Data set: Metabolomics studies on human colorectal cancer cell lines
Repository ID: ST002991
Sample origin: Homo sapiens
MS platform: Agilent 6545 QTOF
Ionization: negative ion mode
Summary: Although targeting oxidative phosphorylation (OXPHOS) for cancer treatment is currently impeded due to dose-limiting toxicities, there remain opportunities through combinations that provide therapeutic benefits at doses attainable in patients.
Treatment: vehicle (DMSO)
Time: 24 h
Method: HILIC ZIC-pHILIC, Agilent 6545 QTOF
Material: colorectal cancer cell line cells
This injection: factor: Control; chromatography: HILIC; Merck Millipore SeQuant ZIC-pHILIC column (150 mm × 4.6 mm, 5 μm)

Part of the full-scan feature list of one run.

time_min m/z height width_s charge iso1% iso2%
2.09 390.106 1.2e4 6 - - -
2.09 426.083 1.2e4 5 - - -
2.09 477.733 1.2e4 6 - - -
2.09 716.604 1.2e4 5 - - -
2.09 652.087 1.2e4 9 - - -
2.09 189.030 1.1e4 6 - - -
2.10 435.105 1.3e5 8 - - -
2.10 252.034 5.7e4 15 - - -
2.10 391.092 3.0e4 7 - - -
2.10 252.998 2.7e4 14 - - -
2.10 391.113 1.7e4 7 - - -
2.79 981.995 8.4e5 68 - - -
2.88 131.013 1.6e4 47 - - -
3.02 435.106 1.4e4 6 - - -
3.03 119.036 1.7e5 79 - - -
3.03 417.096 3.3e4 11 1 28 5
3.18 778.514 1.7e4 11 1 53 -
3.21 865.504 2.9e4 18 - - -
3.21 907.532 1.6e4 27 1 58 -
3.22 473.281 7.8e4 21 1 30 7
3.22 473.303 4.0e4 16 - - -
3.22 489.276 1.3e4 20 1 34 -
3.23 465.303 4.2e4 22 - - -
3.23 889.577 2.1e4 28 1 56 -
3.23 882.523 1.5e4 26 - - -
3.23 673.482 1.1e4 37 1 44 -
3.24 911.561 2.7e4 26 1 49 -
3.25 861.548 1.2e5 24 1 50 -
3.25 887.561 4.9e4 26 1 47 -
3.25 857.517 2.4e4 25 1 57 -
3.25 655.420 1.7e4 22 1 42 -
3.25 773.532 1.5e4 32 - - -
3.25 897.585 1.3e4 27 1 55 40
3.27 885.547 9.5e4 24 1 47 -
3.27 863.563 9.2e4 27 1 48 21
3.27 883.532 7.3e4 24 1 48 -
3.27 909.547 4.7e4 24 1 53 -
3.27 859.532 3.5e4 26 1 52 -
3.27 747.515 3.4e4 30 - - -
3.27 881.518 2.9e4 25 - - -
3.27 810.527 2.5e4 37 - - -
3.27 474.308 1.2e4 9 1 25 -
3.28 788.544 2.4e5 40 1 44 -
3.28 835.533 1.1e5 27 1 63 25
3.28 834.528 6.4e4 34 - - -
3.28 833.517 5.2e4 24 - - -
3.28 867.544 2.4e4 32 - - -
3.28 812.541 2.3e4 38 - - -
3.28 915.594 1.6e4 21 1 64 34
3.28 871.577 1.5e4 29 - - -
3.28 466.307 1.3e4 22 1 34 -
3.28 893.564 1.2e4 27 - - -
3.29 786.527 3.7e4 39 1 51 -
3.29 869.560 2.7e4 29 - - -
3.29 473.399 1.8e4 32 1 36 -
3.29 896.588 1.3e4 32 - - -
3.30 816.571 4.1e4 45 1 51 -
3.30 866.551 2.6e4 28 - - -
3.30 807.499 2.2e4 29 1 71 -
3.30 895.574 2.0e4 28 - - -
3.30 761.529 1.7e4 55 - - -
3.30 894.581 1.6e4 28 - - -
3.30 807.540 1.4e4 29 - - -
3.30 811.530 1.2e4 39 - - -
3.31 746.512 3.9e4 32 - - -
3.31 814.557 2.6e4 41 1 54 -
3.31 529.461 2.1e4 25 - - -
3.31 720.495 1.8e4 32 1 51 -
3.31 845.589 1.5e4 43 - - -
3.31 699.496 1.2e4 34 - - -
3.31 892.574 1.2e4 30 - - -
3.31 875.610 1.1e4 35 - - -
3.31 813.545 1.1e4 37 - - -
3.32 842.570 2.4e4 39 1 62 -
3.32 870.581 2.3e4 34 - - -
3.32 772.529 1.9e4 30 - - -
3.32 802.566 1.8e4 36 1 50 -
3.32 563.548 1.4e4 35 1 54 17
3.32 726.539 1.3e4 40 1 62 -
3.32 728.553 1.3e4 44 - - -
3.33 766.538 7.1e4 40 - - -
3.33 790.543 5.5e4 37 - - -
3.33 774.540 4.2e4 35 1 55 -
3.33 868.565 3.0e4 34 - - -
3.33 646.612 2.1e4 28 1 48 -
3.33 778.558 1.8e4 45 1 45 -
3.33 339.222 1.3e4 41 1 27 -
3.33 534.488 1.2e4 28 - - -
3.33 535.517 1.1e4 31 - - -
3.34 536.505 1.1e5 32 1 36 24
3.34 821.571 7.2e4 44 1 35 -
3.34 748.526 5.2e4 33 - - -
3.34 742.538 4.3e4 39 1 50 -
3.34 760.513 3.7e4 36 - - -
3.34 722.510 2.8e4 35 1 47 -
3.34 844.586 2.8e4 44 - - -
3.34 776.554 2.5e4 35 - - -
3.34 339.198 2.3e4 43 - - -
3.34 762.519 2.1e4 34 - - -
3.34 562.502 1.4e4 35 1 39 -
3.36 325.203 1.9e4 44 - - -
3.36 714.501 1.7e4 33 - - -
3.36 872.607 1.3e4 40 - - -
3.37 744.552 3.8e4 46 1 49 -
3.37 791.543 2.1e4 35 - - -
3.37 768.549 1.7e4 41 1 44 -
3.37 840.547 1.5e4 36 - - -
3.38 820.569 1.5e5 43 - - -
3.38 818.556 6.5e4 41 1 57 -
3.38 848.599 5.6e4 45 1 50 -
3.38 749.531 2.5e4 39 - - -
3.38 874.613 1.9e4 43 - - -
3.38 804.573 1.5e4 43 - - -
3.38 701.529 1.3e4 42 - - -
3.39 846.585 8.3e4 42 1 54 -
3.39 792.541 7.1e4 44 1 48 -
3.39 265.147 2.4e4 24 1 17 -
3.39 716.517 2.2e4 42 - - -
3.39 648.627 2.1e4 31 - - -
3.39 806.574 2.0e4 45 - - -
3.40 283.263 4.8e4 38 1 22 -
3.40 767.540 3.3e4 38 - - -
3.40 750.540 2.9e4 42 1 45 -
3.40 620.597 1.5e4 30 - - -
3.40 777.561 1.3e4 47 - - -
3.41 281.247 3.9e4 36 1 20 -
3.41 700.525 2.3e4 45 - - -
3.41 738.506 1.1e4 41 - - -
3.42 325.183 4.1e4 39 1 21 -
3.42 794.554 3.4e4 51 1 45 -
3.42 281.267 1.9e4 39 - - -
3.42 716.551 1.5e4 44 1 46 -
3.42 865.497 1.3e4 24 - - -
3.42 832.579 1.1e4 38 - - -
3.43 311.168 4.1e4 42 1 21 -
3.45 283.282 2.4e4 34 1 21 -
3.45 311.187 2.1e4 22 - - -
3.45 265.167 1.2e4 27 - - -
3.46 714.543 2.2e4 43 - - -
3.46 297.152 1.7e4 28 1 22 -
3.46 327.231 1.4e4 29 - - -
3.47 255.232 4.2e4 33 1 21 -
3.47 307.157 1.5e4 24 - - -
3.47 698.552 1.4e4 35 - - -
3.47 724.520 1.2e4 47 - - -
3.49 764.554 6.3e4 62 1 49 -
3.50 255.251 2.1e4 24 1 21 -
3.52 323.148 2.4e4 26 - - -
3.54 323.170 1.3e4 25 1 20 -
3.58 763.559 1.1e5 60 - - -
3.58 293.175 9.8e4 21 - - -
3.58 309.190 3.7e4 18 - - -
3.59 309.169 7.0e4 18 1 19 -
3.59 221.154 1.5e4 24 1 17 -
3.59 271.118 1.4e4 21 - - -
3.59 417.095 1.3e4 11 - - -
3.60 270.207 1.4e4 41 - - -
3.61 294.178 1.8e4 22 - - -
3.63 293.196 4.9e4 22 - - -
3.64 244.137 1.2e4 16 - - -
3.65 269.138 1.1e4 22 1 22 -
3.68 834.566 1.7e4 20 - - -
3.76 365.162 1.4e4 32 1 28 -
3.85 61.989 2.3e4 136 - - -
3.91 417.095 1.5e4 19 - - -
3.92 61.999 1.2e4 135 - - -
4.09 242.194 6.9e4 23 - - -
4.12 417.096 1.4e4 7 - - -
4.13 242.176 1.4e5 24 1 15 -
4.29 417.096 1.5e4 14 - - -
4.33 228.160 5.1e4 14 1 14 -
4.35 228.178 2.5e4 14 1 17 -
4.35 235.188 1.2e4 13 - - -
4.36 341.159 4.8e4 13 1 23 7
4.36 235.170 2.1e4 14 - - -
4.37 297.170 1.6e5 13 1 19 3
4.37 297.190 8.3e4 13 1 19 -
4.37 341.181 2.6e4 13 1 22 -
4.37 239.139 1.4e4 60 - - -
4.42 315.181 1.2e4 11 1 22 30
4.51 214.145 7.6e4 5 1 14 -
4.51 214.162 3.9e4 5 1 15 -
4.51 303.144 1.9e4 6 1 15 -
4.52 241.144 1.0e5 5 1 15 -
4.52 241.161 5.0e4 5 - - -
4.52 289.129 1.5e4 5 1 21 -
4.52 197.154 1.1e4 5 1 18 -
4.53 237.124 8.4e4 6 1 16 -
4.53 237.143 4.2e4 5 1 16 -
4.53 337.151 2.0e4 6 1 16 -
4.54 243.160 2.0e4 3 - - -
4.76 118.904 1.2e5 106 - - -
4.80 118.918 6.1e4 106 - - -
4.84 120.914 2.0e4 106 - - -
4.88 116.921 6.1e4 106 - - -
4.88 120.901 4.4e4 105 - - -
4.89 116.907 1.2e5 106 - - -
5.22 120.040 1.2e4 754 - - -
5.51 119.050 8.8e4 801 - - -
5.66 417.096 1.2e4 24 - - -
5.90 252.015 1.4e4 56 - - -
6.13 417.096 1.5e4 27 - - -
6.38 435.084 1.7e4 95 - - -
6.57 417.096 1.5e4 3 - - -
6.59 283.264 1.2e4 70 - - -
6.64 996.011 4.6e4 68 1 24 -
6.76 417.096 1.6e4 11 - - -
6.78 135.971 1.1e4 41 - - -
6.95 417.096 1.7e4 37 1 25 -
6.99 230.986 1.2e4 406 - - -
7.02 471.942 1.3e4 50 - - -
7.04 325.183 1.4e4 76 - - -
7.05 249.994 1.9e5 333 - - -
7.06 248.974 1.2e7 625 1 3 -
7.09 311.168 1.5e4 71 - - -
7.10 352.076 1.7e4 77 - - -
7.12 1169.975 6.3e4 85 1 25 -
7.14 337.904 9.1e4 14 1 4 48
7.14 337.926 4.5e4 13 - - -
7.14 560.875 4.2e4 17 1 6 47
7.14 339.924 2.0e4 13 - - -
7.17 353.050 1.8e5 5 1 22 6
7.17 237.124 1.6e5 5 1 14 -
7.17 237.143 8.1e4 3 1 14 -
7.18 353.071 9.8e4 5 1 18 -
7.18 190.054 7.0e4 4 1 9 -
7.18 297.170 3.7e4 4 1 20 6
7.18 214.144 2.1e4 4 1 15 29
7.18 297.191 1.9e4 3 1 17 -
7.18 121.041 1.9e4 3 - - -
7.18 371.060 1.7e4 5 1 24 -
7.18 303.144 1.6e4 4 - - -
7.18 289.128 1.5e4 4 - - -
7.18 227.129 1.5e4 3 - - -
7.18 200.129 1.5e4 4 - - -
7.18 341.160 1.4e4 5 1 17 -
7.18 127.040 1.3e4 3 - - -
7.19 176.038 9.3e4 4 1 7 -
7.19 186.113 8.6e4 4 1 13 -
7.19 176.054 4.4e4 4 - - -
7.19 186.130 4.3e4 4 1 12 -
7.19 190.070 3.4e4 3 - - -
7.19 99.009 3.1e4 4 1 9 -
7.19 134.047 2.7e4 4 1 10 -
7.19 178.051 2.1e4 4 - - -
7.19 173.046 1.6e4 5 - - -
7.19 99.021 1.5e4 4 - - -
7.19 495.211 1.4e4 4 1 28 -
7.19 243.159 1.4e4 4 1 25 -
7.19 134.062 1.4e4 4 - - -
7.19 216.124 1.2e4 4 - - -
7.66 133.991 2.5e4 20 - - -
7.66 191.082 2.0e4 24 1 13 -
7.66 417.095 1.4e4 12 - - -
7.73 134.006 1.3e4 21 - - -
7.90 168.066 1.2e4 20 - - -
8.11 417.095 1.5e4 28 - - -
8.46 252.015 1.3e4 205 1 20 -
8.72 187.061 1.4e4 28 - - -
8.75 435.084 2.1e4 210 - - -
8.92 417.096 1.5e4 7 - - -
8.98 435.106 1.2e4 9 - - -
9.30 417.095 1.5e4 29 - - -
9.34 322.098 2.1e4 35 - - -
9.34 88.040 1.7e4 33 - - -
9.34 445.201 1.7e4 22 - - -
9.35 219.107 6.2e4 31 - - -
9.35 322.077 4.3e4 34 - - -
9.35 219.125 3.1e4 31 - - -
9.35 61.999 2.8e4 42 - - -
9.35 400.055 1.3e4 33 - - -
9.37 437.214 9.1e4 23 1 21 5
9.37 437.237 4.6e4 16 - - -
9.37 128.021 2.3e4 177 - - -
9.37 126.905 1.8e4 202 - - -
9.37 146.096 1.1e4 31 - - -
9.39 218.103 7.6e5 22 - - -
9.39 218.120 2.9e5 31 - - -
9.39 61.989 5.2e4 43 - - -
9.39 281.099 4.7e4 33 1 12 -
9.39 146.082 2.5e4 31 - - -
9.39 281.119 2.4e4 33 - - -
9.44 86.000 1.8e4 547 - - -
9.45 321.081 1.1e4 33 - - -
9.67 417.096 1.4e4 9 - - -
9.72 82.955 1.7e4 22 - - -
9.85 417.096 1.3e4 5 - - -
9.98 166.018 1.2e4 26 - - -
10.12 181.066 1.5e4 27 - - -
10.15 181.050 3.1e4 26 1 13 -
10.36 417.095 1.4e4 20 - - -
10.69 417.095 1.3e4 12 - - -
10.82 160.061 4.7e4 26 1 10 -
10.82 160.077 2.4e4 26 - - -
10.94 147.045 1.3e4 25 1 13 -
11.00 89.024 4.6e4 26 - - -
11.00 89.036 2.3e4 25 - - -
11.00 338.037 1.1e4 32 - - -
11.02 164.072 3.3e5 24 1 11 -
11.02 351.153 1.3e4 26 - - -
11.03 164.087 1.6e5 24 1 10 1
11.03 351.132 2.5e4 26 - - -
11.09 187.042 2.3e4 18 - - -
11.09 187.058 1.3e4 22 - - -
11.23 417.095 1.4e4 20 - - -
11.47 417.096 1.2e4 11 - - -
11.80 136.107 3.1e4 23 - - -
11.83 130.087 2.8e5 24 1 7 -
11.83 130.100 1.3e5 24 1 7 -
11.84 136.121 1.4e4 24 - - -
11.85 111.032 1.2e4 24 - - -
11.90 279.059 1.8e4 20 1 16 -
11.91 155.010 2.5e4 26 1 14 -
11.92 128.035 1.0e6 20 1 5 -
11.92 128.049 3.9e5 24 1 6 -
11.93 111.020 2.4e4 26 - - -
11.97 155.024 1.3e4 26 - - -
11.98 417.096 1.3e4 8 - - -
12.05 302.000 2.5e4 24 1 16 -
12.10 302.020 1.2e4 26 - - -
12.27 187.072 2.2e4 20 - - -
12.44 130.100 1.4e5 23 - - -
12.45 130.087 2.8e5 24 1 7 -
12.47 74.035 1.5e4 23 - - -
12.50 147.064 1.5e4 20 - - -
12.53 74.025 3.1e4 23 - - -
12.54 146.061 2.3e5 23 - - -
12.54 84.046 1.5e4 24 - - -
12.55 146.046 4.4e5 24 1 6 -
12.55 98.025 2.1e4 23 1 8 -
12.55 116.048 1.8e4 25 - - -
12.59 116.035 3.9e4 23 - - -
12.59 320.011 1.2e4 25 - - -
12.75 128.021 1.2e4 164 - - -
12.85 319.076 1.1e4 18 1 17 -
12.87 148.059 5.7e4 23 - - -
12.88 148.044 1.2e5 22 1 8 6
12.90 322.009 1.8e4 22 - - -
12.90 417.096 1.3e4 56 1 31 -
12.95 203.082 8.0e4 26 - - -
12.98 127.076 1.9e4 20 - - -
12.99 171.066 1.3e5 20 1 9 -
12.99 171.081 6.1e4 20 1 9 3
12.99 157.050 2.1e4 34 - - -
13.04 203.100 4.0e4 26 1 13 -
13.20 151.026 3.6e4 24 - - -
13.21 151.041 1.9e4 24 - - -
13.33 417.096 1.2e4 10 - - -
13.50 179.035 1.9e4 24 - - -
13.51 417.096 1.1e4 5 - - -
13.98 149.045 1.3e4 20 - - -
14.05 116.072 1.8e5 22 1 7 1
14.05 122.098 1.1e4 20 - - -
14.08 116.085 9.4e4 21 1 7 -
14.08 122.085 2.2e4 22 - - -
14.15 249.993 7.4e4 409 - - -
14.33 205.083 2.0e4 22 1 12 -
14.33 251.101 1.3e4 20 - - -
14.35 115.060 1.1e4 22 - - -
14.38 114.056 1.9e5 22 - - -
14.40 114.070 9.3e4 21 1 6 -
14.59 111.020 3.4e4 22 - - -
14.59 111.032 1.6e4 22 - - -
14.60 287.072 3.0e4 22 - - -
14.62 135.030 2.2e5 22 - - -
14.64 135.044 1.1e5 22 1 5 -
14.64 287.051 6.2e4 24 - - -
14.67 239.003 1.6e4 21 - - -
14.68 85.030 1.2e4 31 - - -
14.76 129.019 2.1e4 31 - - -
14.80 181.085 1.7e4 24 - - -
14.81 202.048 1.3e4 28 1 23 -
14.83 383.121 3.6e4 18 1 22 -
14.83 181.070 3.2e4 24 1 13 -
14.85 383.143 1.8e4 18 1 21 -
14.86 180.066 3.3e5 24 - - -
14.86 180.082 1.7e5 23 - - -
14.86 167.021 1.1e5 22 - - -
14.86 167.037 5.1e4 22 - - -
14.88 354.030 4.0e4 25 1 22 11
14.90 245.043 1.7e5 17 1 7 2
14.90 354.052 2.0e4 25 - - -
14.91 245.062 8.7e4 17 1 8 -
14.91 101.024 1.1e4 20 - - -
14.97 115.004 4.3e4 31 1 7 -
14.97 115.016 2.1e4 31 - - -
15.01 71.014 1.3e4 32 - - -
15.20 313.930 1.2e4 26 - - -
15.26 136.937 1.5e4 32 - - -
15.28 173.957 1.4e4 33 - - -
15.30 154.947 5.0e4 33 - - -
15.32 172.973 6.2e4 37 - - -
15.32 154.962 2.6e4 35 - - -
15.35 172.958 1.2e5 38 - - -
15.37 165.040 2.0e4 18 - - -
15.38 560.898 1.2e4 29 - - -
15.51 215.049 3.5e4 18 - - -
15.51 172.830 1.3e4 23 - - -
15.55 217.029 2.2e4 19 1 12 -
15.55 170.833 1.6e4 26 - - -
